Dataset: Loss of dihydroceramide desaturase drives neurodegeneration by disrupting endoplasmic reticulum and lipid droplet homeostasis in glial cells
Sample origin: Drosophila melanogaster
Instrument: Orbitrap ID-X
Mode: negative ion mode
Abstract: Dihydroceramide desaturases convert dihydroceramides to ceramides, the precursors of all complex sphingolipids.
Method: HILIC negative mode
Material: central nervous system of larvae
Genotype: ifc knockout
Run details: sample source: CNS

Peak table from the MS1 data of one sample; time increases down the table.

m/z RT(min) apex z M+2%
133.041 7.64 4.2e3 - -
85.029 7.64 3.4e3 - -
98.956 7.64 3.4e3 - -
154.965 7.64 3.2e3 - -
142.041 7.64 3.2e3 - -
138.970 7.64 3.2e3 - -
171.103 7.64 3.0e3 - -
93.035 7.64 2.9e3 - -
174.041 7.64 2.6e3 - -
105.046 7.64 2.5e3 - -
169.098 7.64 2.5e3 - -
129.030 7.64 2.2e3 - -
166.957 7.64 2.0e3 - -
185.082 7.64 1.9e3 - -
115.076 7.64 1.8e3 - -
194.906 7.68 1.5e4 - -
126.903 7.68 1.0e4 - -
147.030 7.68 5.8e3 - -
138.031 7.68 5.3e3 - -
102.020 7.68 5.1e3 - -
172.958 7.68 4.5e3 - -
135.945 7.68 4.5e3 - -
87.045 7.68 3.3e3 - -
120.057 7.68 3.3e3 - -
235.954 7.68 3.2e3 - -
158.036 7.68 3.0e3 - -
123.056 7.68 2.6e3 - -
269.212 7.68 2.4e3 - -
156.057 7.68 2.1e3 - -
160.015 7.68 2.0e3 - -
272.883 7.68 1.8e3 - -
138.971 7.71 7.7e3 - -
283.259 7.71 5.7e3 - -
88.004 7.71 5.3e3 - -
91.040 7.71 4.8e3 - -
123.946 7.71 4.7e3 - -
110.025 7.71 3.6e3 - -
139.051 7.71 3.2e3 - -
103.015 7.71 2.8e3 - -
94.030 7.71 2.5e3 - -
